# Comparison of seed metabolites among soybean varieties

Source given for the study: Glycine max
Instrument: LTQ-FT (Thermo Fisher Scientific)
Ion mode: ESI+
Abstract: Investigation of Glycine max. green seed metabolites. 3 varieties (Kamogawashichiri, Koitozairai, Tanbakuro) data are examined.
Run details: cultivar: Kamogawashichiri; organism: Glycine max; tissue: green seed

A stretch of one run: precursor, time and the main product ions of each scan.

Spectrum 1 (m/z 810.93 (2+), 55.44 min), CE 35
ProductMz: 1221.68,1166.56,1165.64,1164.57,1065.50,793.65,788.07,737.76,736.67,727.76,722.87,681.28,680.20,666.11
relative abundance: 9,6,15,26,11,8,29,20,100,7,11,7,77,15

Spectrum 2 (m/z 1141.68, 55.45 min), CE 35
ProductMz: 1123.64,1122.72,1121.67,1084.63,1083.66,1082.64,1081.67,1010.62
relative abundance: 9,25,39,8,20,68,100,5

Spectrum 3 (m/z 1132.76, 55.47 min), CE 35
ProductMz: 1101.43
relative abundance: 100

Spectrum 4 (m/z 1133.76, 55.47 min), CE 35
ProductMz: 1102.49,1101.42
relative abundance: 47,100

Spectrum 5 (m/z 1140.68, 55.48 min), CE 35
ProductMz: 1123.64,1122.64,1121.68,1084.76,1083.66,1082.64,1081.65,1010.45
relative abundance: 11,19,41,6,21,57,100,4

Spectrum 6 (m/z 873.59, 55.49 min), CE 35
ProductMz: 595.41,594.37,593.41,592.51,535.44,534.35,533.38
relative abundance: 8,35,100,23,5,21,50

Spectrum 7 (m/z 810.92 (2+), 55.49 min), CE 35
ProductMz: 1221.64,1165.71,1164.49,1066.66,1065.47,788.06,737.75,736.62,727.70,723.47,722.61,681.08,680.03,666.10
relative abundance: 10,14,23,6,12,15,36,100,8,6,23,10,70,18

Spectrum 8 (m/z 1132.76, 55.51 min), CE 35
ProductMz: 1102.48,1101.43
relative abundance: 4,100

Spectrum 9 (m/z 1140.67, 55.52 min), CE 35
ProductMz: 1123.62,1122.62,1121.65,1084.70,1083.70,1082.64,1081.64,1010.61
relative abundance: 10,21,35,5,22,51,100,5

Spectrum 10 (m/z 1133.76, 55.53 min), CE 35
ProductMz: 1102.48,1101.44
relative abundance: 45,100

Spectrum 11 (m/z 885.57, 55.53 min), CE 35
ProductMz: 858.61,857.67,608.37,607.31,579.35,548.45,547.24
relative abundance: 7,11,26,100,10,15,54

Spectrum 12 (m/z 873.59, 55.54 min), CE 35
ProductMz: 595.40,594.39,593.39,592.34,534.40,533.36
relative abundance: 7,37,100,18,20,56

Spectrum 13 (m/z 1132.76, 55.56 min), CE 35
ProductMz: 1101.46
relative abundance: 100

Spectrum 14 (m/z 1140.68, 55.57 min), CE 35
ProductMz: 1123.72,1122.70,1121.73,1084.59,1083.64,1082.70,1081.67,1053.68
relative abundance: 7,29,45,4,25,66,100,5

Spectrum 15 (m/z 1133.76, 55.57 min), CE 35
ProductMz: 1102.48,1101.49
relative abundance: 52,100

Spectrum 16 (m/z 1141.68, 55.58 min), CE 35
ProductMz: 1123.73,1122.67,1121.66,1084.72,1083.68,1082.69,1081.62
relative abundance: 8,31,43,6,25,71,100

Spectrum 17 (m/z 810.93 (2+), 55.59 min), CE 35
ProductMz: 1222.78,1221.70,1165.60,1164.57,1065.53,793.79,792.87,788.08,737.43,736.65,727.84,722.64,680.20,666.17
relative abundance: 6,12,12,18,13,6,7,23,22,100,7,20,71,18

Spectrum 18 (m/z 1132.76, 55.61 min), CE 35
ProductMz: 1101.45
relative abundance: 100

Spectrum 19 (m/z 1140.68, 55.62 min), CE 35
ProductMz: 1123.81,1122.72,1121.69,1084.67,1083.67,1082.68,1081.67,1010.57
relative abundance: 8,19,34,6,22,51,100,5

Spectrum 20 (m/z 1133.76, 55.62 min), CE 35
ProductMz: 1102.45,1101.46
relative abundance: 51,100

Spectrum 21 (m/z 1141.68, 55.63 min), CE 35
ProductMz: 1123.71,1122.75,1121.70,1084.68,1083.68,1082.67,1081.63,1010.56
relative abundance: 10,19,42,8,24,63,100,5

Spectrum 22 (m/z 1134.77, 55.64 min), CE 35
ProductMz: 1103.53,1102.49,1101.52
relative abundance: 31,100,100

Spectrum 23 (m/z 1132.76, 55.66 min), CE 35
ProductMz: 1101.46,1043.34
relative abundance: 100,5

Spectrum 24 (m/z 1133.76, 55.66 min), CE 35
ProductMz: 1102.52,1101.49,1100.89
relative abundance: 50,100,5

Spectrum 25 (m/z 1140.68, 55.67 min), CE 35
ProductMz: 1123.67,1122.61,1121.68,1083.65,1082.62,1081.63
relative abundance: 7,18,33,21,53,100

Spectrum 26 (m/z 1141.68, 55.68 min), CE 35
ProductMz: 1123.72,1122.68,1121.66,1084.67,1083.69,1082.68,1081.61,1010.59
relative abundance: 9,32,40,8,23,60,100,5

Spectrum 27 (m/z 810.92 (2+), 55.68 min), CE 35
ProductMz: 1221.68,1165.57,1164.64,1066.60,1065.59,793.75,788.52,787.86,737.49,736.58,722.70,680.93,680.12,666.12
relative abundance: 10,13,22,7,7,8,17,15,18,100,18,8,51,18

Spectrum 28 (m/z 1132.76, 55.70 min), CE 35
ProductMz: 1101.47,1043.46
relative abundance: 100,5

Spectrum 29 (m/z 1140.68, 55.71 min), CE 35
ProductMz: 1123.74,1122.64,1121.70,1084.77,1083.63,1082.69,1081.65
relative abundance: 8,21,35,5,21,51,100

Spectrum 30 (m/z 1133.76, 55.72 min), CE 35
ProductMz: 1102.53,1101.48
relative abundance: 47,100
